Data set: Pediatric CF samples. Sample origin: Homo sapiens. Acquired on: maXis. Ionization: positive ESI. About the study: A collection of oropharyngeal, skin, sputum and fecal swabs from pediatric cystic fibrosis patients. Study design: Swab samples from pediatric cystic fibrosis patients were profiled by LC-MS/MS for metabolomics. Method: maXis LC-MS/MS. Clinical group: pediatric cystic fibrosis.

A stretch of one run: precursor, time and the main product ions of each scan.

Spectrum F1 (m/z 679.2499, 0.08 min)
m=337.1029 i=50
m=338.1055 i=7
m=365.1335 i=100
m=366.1340 i=16
m=367.1313 i=2

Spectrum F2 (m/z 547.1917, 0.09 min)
m=233.0757 i=14
m=234.0781 i=3
m=337.1021 i=100
m=338.1033 i=15

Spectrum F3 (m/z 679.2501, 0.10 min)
m=243.0896 i=1
m=337.1034 i=43
m=338.1057 i=6
m=339.1011 i=1
m=365.1339 i=100
m=366.1371 i=19
m=367.1371 i=3

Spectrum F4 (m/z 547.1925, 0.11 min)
m=233.0762 i=11
m=234.0783 i=3
m=337.1027 i=100
m=338.1072 i=19
m=339.1068 i=3

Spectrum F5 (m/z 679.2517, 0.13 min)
m=150.0629 i=1
m=163.0738 i=3
m=243.0973 i=2
m=337.1032 i=51
m=338.1054 i=8
m=365.1341 i=100
m=366.1379 i=18
m=367.1468 i=3

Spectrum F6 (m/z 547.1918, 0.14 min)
m=233.0773 i=10
m=337.1020 i=100
m=337.2110 i=3
m=338.1041 i=14

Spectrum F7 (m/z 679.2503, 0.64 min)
m=337.1018 i=47
m=338.1079 i=10
m=339.1107 i=1
m=365.1333 i=100
m=366.1363 i=20
m=367.1422 i=4

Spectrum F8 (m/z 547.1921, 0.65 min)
m=233.0762 i=17
m=234.0825 i=3
m=337.1019 i=100
m=338.1076 i=13

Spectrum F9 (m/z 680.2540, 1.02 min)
m=243.0998 i=2
m=337.1021 i=47
m=338.1051 i=13
m=339.1043 i=1
m=365.1337 i=100
m=366.1376 i=20
m=367.1370 i=3

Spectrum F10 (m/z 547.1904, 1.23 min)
m=149.0544 i=2
m=208.0439 i=1
m=233.0786 i=11
m=254.0106 i=2
m=327.0320 i=2
m=336.8877 i=1
m=337.0202 i=1
m=337.1024 i=100
m=337.1955 i=2
m=338.1068 i=16
m=339.1026 i=2
m=345.0197 i=1
m=377.0633 i=2
m=438.9787 i=1
m=495.1194 i=2
m=525.9166 i=1

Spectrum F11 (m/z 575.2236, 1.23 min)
m=105.0581 i=4
m=123.0771 i=5
m=199.0889 i=5
m=233.0778 i=19
m=234.0744 i=5
m=261.1063 i=57
m=262.1076 i=5
m=337.1039 i=100
m=338.1031 i=37
m=365.1328 i=98
m=366.1336 i=29
m=367.1434 i=5
m=421.8159 i=5
m=422.8748 i=4
m=486.9277 i=5
m=495.7431 i=5
m=503.6983 i=4
m=524.8845 i=4

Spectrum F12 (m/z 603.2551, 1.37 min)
m=261.1102 i=7
m=261.1582 i=7
m=262.1048 i=6
m=263.1555 i=8
m=337.1012 i=23
m=365.1333 i=100
m=366.1358 i=17
m=374.0602 i=10
m=407.0397 i=7
m=431.8528 i=6
m=454.2968 i=9
m=454.9326 i=5
m=466.9849 i=8
m=532.6912 i=6

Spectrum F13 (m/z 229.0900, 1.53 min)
m=100.9616 i=7
m=105.0289 i=100
m=129.0343 i=8
m=147.1096 i=7
m=149.0552 i=67
m=150.0567 i=7
m=161.0594 i=11
m=163.0451 i=8
m=165.9913 i=9
m=168.9985 i=9
m=172.1618 i=9
m=176.0778 i=7
m=197.0052 i=16
m=197.9271 i=12
m=198.0118 i=8
m=199.0431 i=20
m=215.0191 i=20
m=225.0510 i=9

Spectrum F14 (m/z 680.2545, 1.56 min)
m=243.0930 i=1
m=336.0880 i=1
m=337.1041 i=43
m=338.1046 i=9
m=365.1328 i=100
m=366.1360 i=26
m=367.1394 i=2
m=466.0850 i=1
m=580.9794 i=1

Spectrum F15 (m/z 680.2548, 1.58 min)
m=183.0990 i=1
m=219.0945 i=1
m=252.8962 i=1
m=335.1901 i=2
m=336.9716 i=1
m=337.0582 i=1
m=337.1022 i=51
m=338.1045 i=14
m=363.9863 i=1
m=365.1353 i=100
m=365.3337 i=1
m=366.1389 i=22
m=367.1448 i=9
m=380.9774 i=1
m=402.7057 i=1
m=414.7672 i=1
m=452.0423 i=1

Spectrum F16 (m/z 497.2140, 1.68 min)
m=105.0335 i=8
m=181.0462 i=8
m=183.0886 i=6
m=233.0790 i=11
m=252.9400 i=7
m=253.0297 i=9
m=271.0411 i=8
m=288.9708 i=6
m=311.3246 i=8
m=324.8438 i=7
m=337.1020 i=100
m=338.1034 i=40
m=343.0526 i=9
m=358.9659 i=6
m=365.1314 i=9
m=381.8966 i=5
m=454.2697 i=5
m=486.1461 i=6

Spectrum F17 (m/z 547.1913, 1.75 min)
m=233.0765 i=13
m=234.0795 i=1
m=248.0807 i=2
m=254.9847 i=1
m=267.0686 i=1
m=268.1472 i=1
m=336.9941 i=1
m=337.1015 i=100
m=338.1073 i=19
m=339.1060 i=2
m=343.0376 i=2
m=361.0280 i=2
m=373.0711 i=2
m=388.9866 i=1
m=454.8490 i=1

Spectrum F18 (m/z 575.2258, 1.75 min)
m=217.0367 i=7
m=233.0764 i=8
m=261.1076 i=44
m=262.1116 i=14
m=337.1032 i=93
m=338.1078 i=38
m=339.1039 i=6
m=342.3231 i=5
m=365.1327 i=100
m=366.1395 i=19
m=370.8327 i=5
m=391.0590 i=5
m=399.2305 i=4
m=411.1006 i=5
m=415.0697 i=4
m=437.2886 i=4
m=541.7172 i=6

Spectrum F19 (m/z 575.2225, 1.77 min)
m=127.0162 i=4
m=163.0699 i=4
m=233.0805 i=5
m=234.0748 i=5
m=239.1278 i=4
m=261.1042 i=30
m=262.1114 i=10
m=337.1031 i=100
m=338.1048 i=8
m=365.1329 i=79
m=366.1390 i=19
m=367.1536 i=4
m=375.7708 i=4
m=384.9086 i=4
m=394.9653 i=4
m=399.0850 i=5
m=416.9650 i=6
m=557.8383 i=4

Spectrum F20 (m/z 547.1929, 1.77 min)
m=172.0225 i=2
m=225.0553 i=1
m=233.0747 i=12
m=234.0732 i=3
m=337.1041 i=100
m=338.1069 i=27
m=339.1070 i=3
m=344.9962 i=1
m=356.0981 i=2
m=369.9429 i=1
m=371.9869 i=3
m=373.0639 i=2
m=386.0096 i=1
m=390.9677 i=1
m=411.1067 i=1
m=416.8715 i=2
m=434.9389 i=1
m=527.1758 i=1

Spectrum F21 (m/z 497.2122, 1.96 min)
m=167.0336 i=3
m=183.0984 i=13
m=185.0163 i=5
m=185.0748 i=4
m=199.0426 i=4
m=215.0246 i=7
m=215.0723 i=4
m=249.0312 i=4
m=261.1048 i=5
m=303.0264 i=4
m=304.9733 i=3
m=326.9706 i=3
m=337.1042 i=100
m=338.1025 i=12
m=338.9955 i=3
m=398.4352 i=5
m=439.3168 i=3
m=485.1635 i=4

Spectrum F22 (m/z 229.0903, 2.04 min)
m=105.0278 i=100
m=106.0362 i=11
m=126.0432 i=10
m=137.0586 i=8
m=147.0475 i=9
m=149.0551 i=19
m=151.0554 i=15
m=183.0239 i=9
m=183.0809 i=7
m=183.1040 i=8
m=186.9694 i=11
m=191.9483 i=8
m=199.0392 i=7
m=201.0461 i=8
m=202.0142 i=8
m=215.0211 i=42
m=217.0769 i=8
m=218.0287 i=8

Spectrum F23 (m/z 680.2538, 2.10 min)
m=164.9242 i=1
m=243.0944 i=3
m=261.1066 i=1
m=316.1072 i=1
m=337.1007 i=44
m=338.0335 i=1
m=338.1046 i=8
m=339.3003 i=1
m=365.1336 i=100
m=365.3085 i=1
m=366.1383 i=20
m=367.1393 i=3
m=382.9398 i=1
m=400.8778 i=1
m=405.4120 i=1
m=407.0198 i=1
m=442.9681 i=1
m=577.1547 i=1

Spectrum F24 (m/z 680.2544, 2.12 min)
m=298.8950 i=1
m=337.1039 i=39
m=338.1056 i=7
m=339.1135 i=3
m=365.1338 i=100
m=366.1359 i=21
m=367.1420 i=3
m=368.1482 i=1
m=470.0568 i=1
m=478.9607 i=2
m=635.3332 i=1

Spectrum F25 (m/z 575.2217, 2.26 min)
m=105.0285 i=5
m=142.9311 i=6
m=145.0228 i=5
m=261.1052 i=46
m=262.1094 i=8
m=276.8966 i=6
m=337.0996 i=100
m=337.9939 i=9
m=338.1034 i=10
m=365.1337 i=55
m=366.1342 i=21
m=367.1288 i=7
m=384.9211 i=6
m=413.2737 i=5
m=446.0677 i=5
m=452.8931 i=7
m=516.3069 i=6
m=544.9958 i=6

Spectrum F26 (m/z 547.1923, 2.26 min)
m=140.0278 i=3
m=188.0264 i=3
m=233.0738 i=11
m=234.0817 i=3
m=244.8954 i=3
m=250.9621 i=2
m=261.1616 i=2
m=267.0363 i=2
m=286.0457 i=2
m=298.0607 i=3
m=337.1033 i=100
m=337.1703 i=2
m=338.1064 i=21
m=340.1127 i=2
m=346.1103 i=2
m=365.1272 i=2
m=389.9781 i=3
m=408.0511 i=2

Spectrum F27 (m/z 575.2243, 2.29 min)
m=165.0818 i=7
m=183.0952 i=4
m=233.0794 i=7
m=261.1050 i=34
m=262.1086 i=11
m=283.0311 i=5
m=311.0605 i=6
m=322.2336 i=4
m=337.1001 i=100
m=338.1085 i=27
m=365.1346 i=87
m=366.1406 i=12
m=367.1422 i=5
m=390.9961 i=5
m=417.0373 i=5
m=488.9208 i=6
m=490.9081 i=6
m=497.0416 i=5

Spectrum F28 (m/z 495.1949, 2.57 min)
m=154.0598 i=11
m=167.0954 i=7
m=179.0644 i=8
m=215.0186 i=6
m=275.0382 i=6
m=278.9754 i=7
m=302.0277 i=7
m=322.8823 i=6
m=329.0856 i=6
m=335.0775 i=6
m=337.1030 i=100
m=338.1057 i=21
m=374.7961 i=7
m=379.0352 i=8
m=408.0893 i=6
m=408.9470 i=7
m=459.9160 i=8
m=492.8661 i=7

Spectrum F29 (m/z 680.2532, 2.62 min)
m=337.1026 i=46
m=338.1057 i=11
m=339.1114 i=1
m=365.1340 i=100
m=366.1364 i=20
m=367.1356 i=2

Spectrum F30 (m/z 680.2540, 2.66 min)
m=337.1024 i=47
m=338.1057 i=10
m=339.1077 i=2
m=365.1337 i=100
m=366.1369 i=20
m=367.1402 i=3

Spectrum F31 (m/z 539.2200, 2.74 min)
m=109.0209 i=9
m=149.0562 i=8
m=199.0555 i=9
m=225.1052 i=54
m=226.1097 i=14
m=239.0361 i=8
m=301.9352 i=9
m=308.0784 i=8
m=318.9915 i=8
m=324.2451 i=8
m=337.0992 i=100
m=338.1104 i=29
m=339.1116 i=12
m=365.1292 i=16
m=373.0368 i=9
m=479.2075 i=9
m=481.0487 i=8
m=489.4906 i=9

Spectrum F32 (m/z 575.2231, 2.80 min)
m=174.0826 i=4
m=261.1068 i=36
m=265.0172 i=4
m=309.0670 i=4
m=312.9535 i=3
m=321.0696 i=4
m=336.8565 i=4
m=337.1034 i=100
m=338.1057 i=28
m=339.0254 i=3
m=339.1035 i=6
m=346.9833 i=3
m=365.1347 i=93
m=366.1415 i=12
m=399.0996 i=4
m=431.0701 i=4
m=473.8765 i=4
m=545.9185 i=4

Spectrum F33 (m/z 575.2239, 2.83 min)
m=106.9762 i=4
m=225.1018 i=4
m=233.0824 i=4
m=234.0821 i=4
m=252.9896 i=4
m=261.1065 i=45
m=262.1089 i=6
m=285.1078 i=4
m=300.9636 i=4
m=318.9295 i=4
m=323.0545 i=4
m=337.1002 i=100
m=338.1112 i=20
m=345.0718 i=4
m=365.1328 i=88
m=365.2158 i=4
m=366.1379 i=23
m=386.1237 i=6

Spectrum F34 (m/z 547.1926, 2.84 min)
m=163.0672 i=1
m=220.0823 i=2
m=220.9883 i=2
m=233.0731 i=18
m=245.1191 i=2
m=279.7701 i=1
m=307.1105 i=1
m=309.0009 i=1
m=325.9885 i=2
m=327.2337 i=2
m=337.1024 i=100
m=338.1064 i=13
m=339.1075 i=2
m=361.9863 i=2
m=375.0636 i=2
m=399.9558 i=1
m=440.1041 i=1
m=501.1676 i=2

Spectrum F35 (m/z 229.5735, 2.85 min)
m=105.0304 i=100
m=107.0453 i=18
m=107.0832 i=8
m=108.0758 i=8
m=111.0016 i=11
m=111.0361 i=9
m=117.0297 i=8
m=129.0349 i=8
m=141.0379 i=9
m=143.0000 i=12
m=149.0555 i=55
m=160.9828 i=20
m=169.0440 i=12
m=179.0583 i=9
m=183.0918 i=10
m=215.0162 i=23
m=216.0225 i=15
m=221.0663 i=9

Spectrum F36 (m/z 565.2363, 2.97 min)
m=185.0170 i=3
m=191.0582 i=3
m=200.1052 i=3
m=201.0076 i=5
m=201.0371 i=4
m=233.0744 i=5
m=251.1230 i=100
m=252.1270 i=7
m=264.1277 i=3
m=267.0522 i=4
m=337.1123 i=16
m=338.1049 i=6
m=353.0759 i=4
m=359.8170 i=5
m=365.1351 i=16
m=366.1410 i=4
m=375.1514 i=5
m=441.1467 i=4

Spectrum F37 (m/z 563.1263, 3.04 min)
m=158.9904 i=6
m=185.0081 i=6
m=219.0167 i=5
m=237.0256 i=4
m=249.1044 i=4
m=251.1240 i=100
m=252.1231 i=13
m=261.1094 i=6
m=319.0658 i=4
m=337.0611 i=6
m=337.1068 i=18
m=346.2287 i=4
m=365.1275 i=11
m=385.0742 i=7
m=403.0886 i=10
m=427.0884 i=5
m=517.1200 i=17
m=535.1319 i=9

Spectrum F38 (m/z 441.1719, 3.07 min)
m=105.0335 i=10
m=120.9799 i=8
m=132.9590 i=10
m=140.0412 i=8
m=147.0735 i=9
m=149.0564 i=8
m=189.0544 i=11
m=190.9863 i=9
m=202.0336 i=8
m=213.0678 i=9
m=227.0999 i=8
m=249.0263 i=9
m=263.0955 i=10
m=279.1189 i=20
m=286.1210 i=8
m=329.0634 i=9
m=337.0948 i=11
m=441.1729 i=100

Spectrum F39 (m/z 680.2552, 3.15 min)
m=337.1034 i=50
m=338.1032 i=12
m=339.1063 i=1
m=365.1348 i=100
m=366.1387 i=17
m=367.1418 i=2

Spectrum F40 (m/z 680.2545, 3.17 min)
m=243.0989 i=1
m=337.1035 i=46
m=338.1068 i=8
m=339.1087 i=1
m=365.1343 i=100
m=366.1381 i=22
m=367.1401 i=3

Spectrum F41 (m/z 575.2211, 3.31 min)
m=137.0527 i=4
m=181.0506 i=18
m=188.0878 i=3
m=233.0739 i=6
m=243.1467 i=3
m=261.1050 i=29
m=262.1133 i=8
m=265.1463 i=4
m=271.1482 i=5
m=318.1707 i=3
m=337.1037 i=100
m=338.1064 i=14
m=365.1344 i=99
m=366.0893 i=4
m=366.1395 i=13
m=424.1156 i=4
m=434.1028 i=3
m=494.3295 i=3

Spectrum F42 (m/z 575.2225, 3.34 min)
m=147.0429 i=7
m=149.0581 i=9
m=183.0725 i=6
m=207.0999 i=7
m=233.0748 i=9
m=234.0795 i=5
m=261.1086 i=36
m=262.1086 i=9
m=265.1424 i=6
m=281.1127 i=6
m=283.0186 i=6
m=309.1311 i=6
m=337.1030 i=100
m=338.1087 i=22
m=365.1323 i=90
m=366.1328 i=17
m=366.2112 i=9
m=367.1408 i=15

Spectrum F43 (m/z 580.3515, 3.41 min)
m=167.0696 i=10
m=181.0491 i=4
m=182.0491 i=4
m=207.0923 i=6
m=237.1200 i=4
m=265.1083 i=7
m=265.1409 i=18
m=266.1437 i=4
m=267.1550 i=47
m=268.1619 i=4
m=337.1030 i=100
m=338.1065 i=28
m=339.1064 i=6
m=365.1345 i=4
m=365.1628 i=5
m=366.1339 i=4
m=387.1360 i=6
m=486.2133 i=4

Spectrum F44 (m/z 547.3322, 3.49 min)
m=89.0578 i=4
m=133.0809 i=5
m=177.0891 i=2
m=193.0128 i=2
m=197.0071 i=4
m=233.0762 i=20
m=234.0797 i=4
m=250.9342 i=2
m=304.9663 i=2
m=334.1013 i=2
m=337.1035 i=100
m=338.1050 i=27
m=339.1121 i=8
m=365.1365 i=3
m=385.1299 i=3
m=401.1627 i=4
m=402.1526 i=3
m=545.1890 i=3

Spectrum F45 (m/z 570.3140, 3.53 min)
m=137.0568 i=19
m=149.0567 i=18
m=181.0107 i=15
m=181.0466 i=35
m=207.0955 i=15
m=231.1039 i=16
m=249.1119 i=100
m=250.1132 i=17
m=309.1371 i=27
m=311.1757 i=15
m=325.1932 i=35
m=326.1962 i=17
m=337.1054 i=21
m=338.1043 i=21
m=339.1001 i=16
m=505.1534 i=17
m=523.2725 i=16
m=570.3169 i=99

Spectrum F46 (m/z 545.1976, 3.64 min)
m=181.0423 i=5
m=195.0771 i=3
m=220.0409 i=3
m=233.0765 i=16
m=249.0744 i=3
m=255.0503 i=3
m=267.1544 i=3
m=268.1743 i=4
m=297.1117 i=3
m=303.1190 i=3
m=321.1766 i=3
m=322.0697 i=3
m=337.1022 i=100
m=338.1061 i=19
m=366.1293 i=3
m=375.1277 i=3
m=409.0573 i=3
m=545.1959 i=17

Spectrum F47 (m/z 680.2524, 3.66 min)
m=181.0444 i=2
m=243.0917 i=1
m=337.1026 i=50
m=338.1033 i=10
m=365.1340 i=100
m=365.1910 i=2
m=366.1367 i=23
m=367.1425 i=2

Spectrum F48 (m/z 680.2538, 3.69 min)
m=133.0818 i=1
m=181.0444 i=2
m=337.1021 i=52
m=338.1048 i=12
m=365.1344 i=100
m=365.1894 i=2
m=366.1359 i=22
m=367.1391 i=3

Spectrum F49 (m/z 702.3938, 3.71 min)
m=157.0988 i=8
m=159.1011 i=7
m=160.0717 i=7
m=163.0716 i=21
m=177.0932 i=6
m=329.1439 i=7
m=332.1458 i=7
m=345.1278 i=8
m=361.1472 i=9
m=365.1385 i=27
m=409.1340 i=9
m=435.1223 i=8
m=441.1869 i=8
m=450.4934 i=7
m=549.0928 i=8
m=555.1426 i=7
m=587.1620 i=6
m=702.3986 i=100

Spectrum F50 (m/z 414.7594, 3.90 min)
m=167.0739 i=4
m=188.1000 i=5
m=209.0496 i=5
m=225.1056 i=4
m=227.0554 i=32
m=229.0843 i=7
m=230.0889 i=5
m=233.0760 i=40
m=234.0775 i=8
m=245.0663 i=26
m=246.0724 i=8
m=247.0705 i=5
m=247.0990 i=6
m=263.0777 i=100
m=264.0778 i=8
m=281.0913 i=11
m=313.0897 i=4
m=381.1638 i=6

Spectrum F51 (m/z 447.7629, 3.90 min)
m=89.0585 i=30
m=97.0241 i=16
m=133.0814 i=79
m=144.0768 i=20
m=177.1149 i=38
m=208.9759 i=14
m=221.1349 i=26
m=248.9995 i=15
m=254.0544 i=15
m=261.1035 i=24
m=263.1230 i=21
m=265.1385 i=27
m=267.1546 i=100
m=276.1134 i=19
m=279.1027 i=18
m=285.1142 i=19
m=331.1752 i=18
m=441.1392 i=16

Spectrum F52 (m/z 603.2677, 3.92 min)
m=227.0570 i=13
m=233.0750 i=2
m=245.0664 i=28
m=262.1104 i=1
m=263.0782 i=70
m=264.0797 i=7
m=281.0871 i=8
m=282.0942 i=1
m=297.1641 i=2
m=301.1155 i=1
m=337.1067 i=2
m=365.1358 i=10
m=399.1894 i=2
m=415.1019 i=1
m=415.1617 i=100
m=416.1657 i=21
m=417.1644 i=4
m=433.1743 i=11

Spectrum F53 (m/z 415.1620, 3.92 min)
m=84.0776 i=3
m=153.0177 i=3
m=165.0851 i=3
m=171.0284 i=4
m=189.0411 i=13
m=201.0440 i=3
m=207.0473 i=8
m=209.0449 i=6
m=210.0480 i=3
m=227.0558 i=57
m=228.0586 i=6
m=233.0758 i=18
m=233.1128 i=6
m=245.0669 i=100
m=246.0698 i=6
m=263.0766 i=73
m=264.0781 i=7
m=281.0935 i=8

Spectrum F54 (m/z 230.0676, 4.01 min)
m=105.0291 i=100
m=106.0324 i=21
m=118.9992 i=2
m=137.0061 i=2
m=149.0560 i=62
m=150.0588 i=17
m=151.0625 i=3
m=160.9910 i=9
m=163.0226 i=2
m=178.9969 i=9
m=180.0008 i=2
m=181.0333 i=4
m=183.9993 i=3
m=197.0083 i=15
m=198.0125 i=2
m=202.0078 i=4
m=215.0198 i=53
m=216.0213 i=3

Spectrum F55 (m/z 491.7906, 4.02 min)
m=107.0454 i=17
m=133.0599 i=16
m=181.0451 i=67
m=185.0764 i=13
m=233.0736 i=18
m=267.0496 i=24
m=279.0674 i=57
m=279.1545 i=21
m=280.0749 i=24
m=281.0636 i=23
m=281.1384 i=10
m=281.1683 i=10
m=285.0612 i=26
m=297.1448 i=19
m=303.0282 i=36
m=388.1069 i=100
m=389.1111 i=10
m=459.1299 i=10

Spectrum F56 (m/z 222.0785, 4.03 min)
m=77.0329 i=5
m=101.0173 i=6
m=103.0205 i=5
m=105.0296 i=63
m=121.0293 i=6
m=129.0338 i=4
m=149.0556 i=17
m=163.0219 i=8
m=173.0133 i=4
m=181.0310 i=30
m=182.0362 i=7
m=183.0271 i=7
m=189.0381 i=11
m=191.0700 i=4
m=199.0426 i=100
m=200.0438 i=34
m=201.0401 i=27
m=207.0457 i=13

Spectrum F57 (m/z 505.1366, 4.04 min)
m=149.0523 i=9
m=160.9882 i=17
m=178.9980 i=24
m=181.0471 i=10
m=181.0831 i=7
m=197.0094 i=27
m=215.0196 i=94
m=233.0301 i=11
m=233.0731 i=13
m=249.0388 i=28
m=267.0522 i=61
m=285.0644 i=100
m=286.0652 i=15
m=293.1338 i=14
m=295.0476 i=75
m=295.1509 i=23
m=296.0533 i=8
m=313.0567 i=67

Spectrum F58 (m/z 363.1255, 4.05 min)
m=105.0290 i=83
m=106.0295 i=26
m=107.0457 i=82
m=108.0476 i=23
m=163.0721 i=84
m=164.0737 i=35
m=178.9974 i=19
m=215.0173 i=25
m=221.0527 i=20
m=233.0753 i=44
m=247.0591 i=40
m=258.0817 i=65
m=265.0749 i=60
m=267.0832 i=22
m=282.0806 i=23
m=289.0713 i=100
m=307.0896 i=33
m=347.1906 i=20

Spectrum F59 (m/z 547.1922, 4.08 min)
m=181.0463 i=4
m=182.0464 i=1
m=233.0758 i=14
m=234.0755 i=1
m=335.1819 i=2
m=337.1021 i=100
m=337.1544 i=2
m=338.1058 i=19
m=339.1090 i=2

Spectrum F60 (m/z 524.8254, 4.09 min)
m=149.0554 i=29
m=153.0521 i=11
m=181.0465 i=100
m=182.0489 i=13
m=185.0794 i=10
m=186.0802 i=8
m=221.1331 i=10
m=233.0754 i=9
m=247.0834 i=14
m=325.0885 i=8
m=337.1006 i=13
m=343.1034 i=9
m=349.1253 i=8
m=379.1552 i=11
m=397.1729 i=7
m=402.0773 i=7
m=523.2437 i=15
m=523.2771 i=7

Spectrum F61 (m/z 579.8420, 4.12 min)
m=89.0563 i=34
m=133.0822 i=69
m=155.0956 i=12
m=166.0853 i=15
m=177.1088 i=59
m=210.1142 i=14
m=221.1369 i=20
m=265.1476 i=11
m=267.1120 i=11
m=267.1528 i=33
m=283.1725 i=22
m=337.1010 i=100
m=338.1061 i=17
m=339.1067 i=10
m=365.1330 i=26
m=366.1339 i=34
m=367.1424 i=29
m=421.1443 i=16

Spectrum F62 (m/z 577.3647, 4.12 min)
m=89.0539 i=4
m=133.0830 i=17
m=177.1096 i=7
m=221.1385 i=3
m=233.0737 i=7
m=239.1452 i=2
m=261.1063 i=16
m=267.1609 i=2
m=283.1682 i=3
m=327.1965 i=3
m=337.1009 i=38
m=338.1073 i=6
m=353.2098 i=4
m=365.1345 i=100
m=366.1389 i=22
m=367.1357 i=3
m=568.8506 i=3
m=571.8314 i=4

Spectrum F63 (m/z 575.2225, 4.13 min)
m=89.0551 i=3
m=133.0832 i=5
m=140.0719 i=2
m=149.0576 i=3
m=155.0949 i=5
m=210.1087 i=2
m=233.0782 i=2
m=247.0802 i=3
m=261.1043 i=13
m=262.1087 i=2
m=337.0639 i=2
m=337.1014 i=42
m=338.0999 i=12
m=339.1087 i=2
m=365.1334 i=100
m=366.1339 i=16
m=367.1425 i=5
m=485.1857 i=2

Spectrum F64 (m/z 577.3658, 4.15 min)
m=133.0833 i=6
m=177.1093 i=3
m=188.1004 i=4
m=221.1331 i=4
m=232.1308 i=3
m=233.0776 i=7
m=243.1441 i=3
m=261.1088 i=19
m=262.1130 i=5
m=263.0856 i=8
m=265.1359 i=7
m=267.1563 i=6
m=337.1017 i=91
m=338.1061 i=15
m=339.1125 i=4
m=365.1343 i=100
m=366.1384 i=23
m=367.1389 i=6

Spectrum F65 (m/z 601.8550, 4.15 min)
m=89.0554 i=19
m=133.0810 i=47
m=144.0724 i=17
m=166.0938 i=9
m=177.1047 i=47
m=210.1114 i=10
m=221.1367 i=14
m=239.1447 i=9
m=254.1358 i=10
m=261.1079 i=16
m=265.1552 i=13
m=283.1719 i=9
m=333.1645 i=8
m=337.1036 i=23
m=338.1083 i=10
m=355.1087 i=8
m=365.1324 i=100
m=601.8495 i=8

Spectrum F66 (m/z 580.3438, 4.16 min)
m=133.0854 i=30
m=177.1079 i=25
m=263.0833 i=14
m=264.0862 i=13
m=265.1332 i=15
m=265.1624 i=16
m=267.1158 i=14
m=267.1507 i=33
m=269.1244 i=9
m=325.2004 i=12
m=337.1019 i=100
m=338.1029 i=26
m=339.1105 i=11
m=365.1376 i=39
m=366.1388 i=9
m=369.1142 i=11
m=373.1486 i=12
m=442.0444 i=11

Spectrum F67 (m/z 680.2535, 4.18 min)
m=121.0669 i=1
m=243.0960 i=1
m=337.1026 i=55
m=337.2013 i=2
m=338.1050 i=16
m=339.1001 i=2
m=365.1331 i=100
m=366.1393 i=22
m=366.2099 i=1
m=367.1423 i=5
m=367.2028 i=1
m=368.1443 i=1
m=369.2276 i=1

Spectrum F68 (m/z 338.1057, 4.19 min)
m=95.0157 i=52
m=97.0242 i=68
m=97.1035 i=70
m=105.0339 i=72
m=121.0588 i=55
m=135.0012 i=58
m=152.9992 i=53
m=160.9881 i=53
m=182.0351 i=68
m=183.0583 i=68
m=199.0351 i=100
m=205.0732 i=62
m=228.0847 i=56
m=255.1424 i=52
m=273.1567 i=77
m=274.1511 i=55
m=282.1091 i=58
m=295.0740 i=53

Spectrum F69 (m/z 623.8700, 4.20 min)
m=89.0678 i=11
m=133.0818 i=80
m=149.0881 i=11
m=177.1077 i=15
m=199.1214 i=11
m=210.1169 i=11
m=221.1388 i=12
m=239.1610 i=12
m=279.1526 i=11
m=307.1420 i=15
m=307.1924 i=14
m=309.1727 i=11
m=311.1486 i=16
m=337.1061 i=100
m=338.1060 i=17
m=360.1493 i=11
m=365.1309 i=28
m=622.0201 i=36

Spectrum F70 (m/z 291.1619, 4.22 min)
m=77.0363 i=4
m=95.0678 i=3
m=157.0688 i=9
m=173.0486 i=4
m=175.0776 i=22
m=177.0746 i=7
m=191.0572 i=7
m=193.0880 i=100
m=194.0892 i=24
m=195.0880 i=15
m=197.0131 i=3
m=199.0391 i=4
m=209.0659 i=19
m=213.0982 i=3
m=227.0840 i=4
m=231.1058 i=6
m=233.1093 i=4
m=273.1540 i=15

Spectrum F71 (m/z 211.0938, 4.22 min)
m=77.0353 i=9
m=91.0460 i=8
m=95.0436 i=6
m=97.9719 i=5
m=105.0284 i=100
m=106.0316 i=22
m=115.9947 i=5
m=119.0829 i=5
m=121.0228 i=9
m=128.9834 i=6
m=149.0541 i=30
m=162.9996 i=7
m=187.0368 i=7
m=192.0757 i=6
m=199.0406 i=14
m=209.0608 i=18

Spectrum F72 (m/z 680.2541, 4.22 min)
m=155.0647 i=1
m=243.0950 i=1
m=277.1091 i=1
m=337.1032 i=52
m=338.1046 i=11
m=339.1105 i=1
m=351.2078 i=1
m=365.1329 i=100
m=366.1360 i=22
m=367.1401 i=3

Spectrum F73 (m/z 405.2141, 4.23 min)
m=149.1268 i=8
m=155.0367 i=11
m=156.0398 i=7
m=159.0373 i=8
m=173.0452 i=12
m=191.0542 i=31
m=192.0661 i=7
m=195.0230 i=8
m=203.0675 i=11
m=209.0672 i=100
m=221.0293 i=6
m=227.0126 i=7
m=227.0745 i=12
m=230.0101 i=8
m=239.0526 i=9
m=251.0734 i=12
m=307.1349 i=15
m=335.1805 i=10

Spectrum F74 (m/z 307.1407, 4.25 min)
m=95.1023 i=6
m=107.0817 i=9
m=121.1042 i=8
m=135.0085 i=6
m=155.0360 i=7
m=158.0433 i=5
m=162.0634 i=5
m=163.0723 i=6
m=167.0634 i=5
m=173.0426 i=16
m=186.0570 i=5
m=187.0820 i=5
m=191.0560 i=47
m=201.0441 i=5
m=203.0856 i=5
m=209.0674 i=100
m=211.0686 i=8
m=227.0732 i=7
